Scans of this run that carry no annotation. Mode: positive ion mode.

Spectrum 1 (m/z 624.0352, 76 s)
[
<186.9624, 43>
<271.9329, 45>
<371.9660, 45>
<391.9808, 52>
<393.9647, 78>
<413.9790, 49>
<455.9868, 48>
<457.9765, 41>
<477.9902, 55>
<540.0024, 107>
<541.0110, 51>
<558.0148, 90>
<622.0272, 1000>
<624.0351, 62>
]

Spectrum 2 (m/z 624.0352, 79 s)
[
<186.9651, 45>
<287.9539, 51>
<329.9616, 41>
<393.9680, 44>
<415.9666, 48>
<455.9825, 132>
<475.9860, 44>
<477.9872, 75>
<540.0016, 96>
<558.0179, 96>
<622.0297, 1000>
]

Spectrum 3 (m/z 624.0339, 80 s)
[
<289.9363, 44>
<291.9402, 54>
<331.9505, 73>
<351.9584, 46>
<393.9714, 67>
<415.9783, 45>
<455.9833, 47>
<476.0131, 44>
<477.9879, 53>
<540.0024, 131>
<558.0137, 42>
<622.0287, 1000>
]

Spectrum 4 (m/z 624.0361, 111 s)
[
<269.9330, 44>
<353.9557, 62>
<393.9787, 75>
<413.9760, 46>
<415.9661, 71>
<455.9900, 61>
<475.9964, 63>
<477.9941, 65>
<540.0051, 118>
<558.0212, 99>
<622.0283, 1000>
<624.0330, 73>
]

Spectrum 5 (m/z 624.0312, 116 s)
[
<291.9390, 48>
<292.9235, 60>
<329.9558, 42>
<331.9581, 41>
<351.9594, 52>
<393.9730, 76>
<395.9581, 53>
<413.9758, 94>
<455.9825, 57>
<457.9847, 46>
<475.9957, 79>
<477.9877, 92>
<520.0074, 43>
<540.0068, 177>
<541.0052, 68>
<558.0201, 95>
<622.0291, 1000>
]

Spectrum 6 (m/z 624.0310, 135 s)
[
<245.9316, 61>
<269.9399, 40>
<311.9522, 51>
<331.9543, 81>
<373.9673, 47>
<393.9684, 103>
<413.9775, 71>
<455.9853, 43>
<457.9996, 70>
<475.9954, 94>
<477.9864, 171>
<540.0093, 138>
<558.0154, 145>
<622.0269, 1000>
<624.0360, 48>
]

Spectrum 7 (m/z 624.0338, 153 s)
[
<288.9284, 54>
<311.9537, 43>
<337.1001, 44>
<351.9648, 41>
<373.9687, 57>
<413.9848, 46>
<415.9756, 130>
<455.9823, 89>
<457.9885, 95>
<475.9897, 61>
<477.9848, 58>
<478.9759, 58>
<540.0125, 145>
<558.0091, 63>
<622.0294, 1000>
]

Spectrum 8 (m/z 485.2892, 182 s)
[
<158.0801, 251>
<159.1140, 235>
<199.1478, 309>
<209.1308, 253>
<223.1467, 203>
<227.1430, 206>
<241.1614, 196>
<319.2414, 305>
<337.2524, 522>
<337.2969, 206>
<338.2608, 203>
<412.2822, 836>
<413.2722, 759>
<414.2909, 262>
<430.2979, 759>
<431.2952, 215>
<448.3024, 770>
<452.2661, 205>
<466.3136, 1000>
<467.3177, 388>
<470.2890, 300>
<485.2850, 221>
]

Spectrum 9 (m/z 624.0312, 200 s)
[
<289.9418, 55>
<292.9354, 45>
<331.9560, 62>
<333.9455, 47>
<393.9734, 64>
<395.9772, 43>
<413.9862, 56>
<415.9760, 50>
<455.9846, 76>
<475.9880, 96>
<477.9910, 51>
<540.0029, 84>
<541.0098, 63>
<558.0156, 109>
<622.0297, 1000>
]

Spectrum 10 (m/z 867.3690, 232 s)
[
<437.1954, 64>
<453.1668, 1000>
<454.1714, 509>
<455.1711, 129>
]

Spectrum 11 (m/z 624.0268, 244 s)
[
<123.9968, 57>
<269.9447, 54>
<289.9422, 67>
<327.9502, 57>
<331.9515, 70>
<353.9489, 52>
<395.9679, 68>
<415.9794, 58>
<455.9777, 127>
<475.9893, 73>
<477.9890, 112>
<540.0024, 253>
<558.0099, 87>
<622.0299, 1000>
]

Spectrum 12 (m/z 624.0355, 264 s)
[
<168.9761, 81>
<185.9428, 65>
<274.9247, 47>
<331.9503, 67>
<350.9627, 87>
<351.9596, 56>
<393.9721, 104>
<413.9669, 87>
<415.9701, 57>
<455.9805, 150>
<475.9871, 62>
<477.9936, 86>
<478.9781, 60>
<540.0051, 161>
<558.0148, 58>
<622.0278, 1000>
<624.0289, 86>
]

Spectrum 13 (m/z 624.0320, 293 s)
[
<248.9796, 64>
<289.0022, 45>
<289.9352, 68>
<290.9230, 61>
<311.9412, 41>
<353.9599, 65>
<393.9707, 72>
<413.9728, 105>
<475.9930, 54>
<540.0061, 150>
<541.0093, 77>
<558.0140, 59>
<622.0280, 1000>
<624.0370, 49>
]

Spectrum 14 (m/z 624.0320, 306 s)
[
<248.9772, 52>
<268.9865, 67>
<287.9495, 54>
<289.9459, 88>
<331.9510, 53>
<393.9718, 57>
<455.9794, 85>
<475.9924, 56>
<478.0006, 60>
<540.0029, 227>
<558.0212, 58>
<621.7644, 79>
<622.0280, 1000>
]

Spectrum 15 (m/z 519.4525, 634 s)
[
<270.3174, 359>
<337.1578, 150>
<477.3059, 1000>
<478.3127, 323>
<516.5217, 209>
]

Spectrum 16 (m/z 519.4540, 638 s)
[
<98.9937, 174>
<239.1544, 262>
<270.3129, 380>
<477.3096, 1000>
<478.3102, 460>
<517.5188, 238>
]

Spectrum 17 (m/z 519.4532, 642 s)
[
<98.9825, 479>
<270.3186, 275>
<477.3113, 1000>
<478.3100, 442>
<516.5031, 275>
<517.3693, 354>
<517.4964, 604>
]

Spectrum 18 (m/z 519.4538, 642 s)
[
<477.3124, 1000>
<478.3212, 420>
<517.5131, 234>
]

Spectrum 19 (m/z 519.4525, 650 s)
[
<98.9847, 516>
<239.1380, 489>
<270.3132, 1000>
<477.3095, 846>
<478.3096, 340>
<516.5187, 426>
]

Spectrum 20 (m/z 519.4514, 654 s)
[
<239.1428, 409>
<270.3130, 453>
<379.2996, 462>
<477.3062, 1000>
]

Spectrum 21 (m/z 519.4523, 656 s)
[
<172.0979, 530>
<270.3149, 344>
<379.3131, 530>
<477.3118, 1000>
<478.3149, 618>
<517.3747, 350>
<517.5113, 678>
]

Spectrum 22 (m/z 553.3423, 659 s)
[
<282.3164, 54>
<441.2128, 104>
<497.2791, 1000>
<498.2807, 225>
<550.6246, 80>
]

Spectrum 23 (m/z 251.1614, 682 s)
[
<172.0974, 1000>
<186.1098, 53>
<194.0795, 192>
<249.1051, 62>
]

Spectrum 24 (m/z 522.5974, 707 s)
[
<270.3153, 76>
<522.5950, 1000>
]

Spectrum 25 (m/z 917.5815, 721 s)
[
<466.2443, 65>
<480.2555, 157>
<503.2419, 111>
<521.2592, 71>
<537.2253, 73>
<552.2749, 121>
<553.2819, 58>
<565.2465, 290>
<565.3108, 52>
<566.2508, 82>
<567.2394, 58>
<579.2614, 567>
<580.2656, 333>
<581.2697, 88>
<607.2521, 135>
<608.2697, 83>
<621.2844, 41>
<639.2809, 405>
<640.2861, 352>
<843.5453, 52>
<917.5815, 1000>
]

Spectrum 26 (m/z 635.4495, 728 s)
[
<509.2972, 65>
<635.4498, 1000>
]

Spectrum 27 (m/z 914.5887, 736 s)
[
<479.2393, 122>
<480.2517, 308>
<503.2400, 239>
<521.2574, 173>
<551.2660, 1000>
<551.3166, 97>
<552.2737, 686>
<553.2731, 176>
<565.2444, 323>
<566.2401, 245>
<575.2673, 485>
<579.2623, 978>
<580.2668, 620>
<581.2678, 163>
<607.2604, 167>
<608.2499, 130>
<634.2916, 120>
<635.2829, 194>
<639.2814, 771>
<640.2841, 230>
<830.5613, 151>
<831.5805, 114>
]

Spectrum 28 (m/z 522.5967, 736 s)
[
<270.3157, 124>
<522.5965, 1000>
]

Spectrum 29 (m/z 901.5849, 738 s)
[
<503.2448, 120>
<504.2404, 110>
<531.2359, 367>
<532.2424, 104>
<537.2452, 151>
<538.2646, 199>
<559.2362, 141>
<560.2348, 187>
<563.2668, 676>
<564.2677, 402>
<565.2584, 173>
<591.2621, 1000>
<592.2602, 537>
<593.2634, 94>
<606.2472, 92>
<607.2568, 106>
<608.2503, 134>
<622.2824, 218>
<623.2878, 749>
<624.2897, 347>
<625.2664, 185>
<901.5828, 854>
]

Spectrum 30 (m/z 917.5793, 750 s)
[
<477.2593, 80>
<503.2468, 143>
<504.2486, 92>
<521.2592, 109>
<535.2504, 74>
<548.2415, 78>
<551.2637, 121>
<552.2709, 234>
<563.2593, 67>
<565.2481, 215>
<566.2460, 125>
<579.2613, 419>
<580.2699, 242>
<581.2684, 69>
<607.2532, 205>
<608.2567, 177>
<639.2794, 330>
<640.2825, 188>
<799.5510, 75>
<885.5519, 107>
<886.5562, 69>
<917.5798, 1000>
]

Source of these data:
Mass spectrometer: maXis
Run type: blank
Study: Cyanobacteria Plate 32 33 34
Accession: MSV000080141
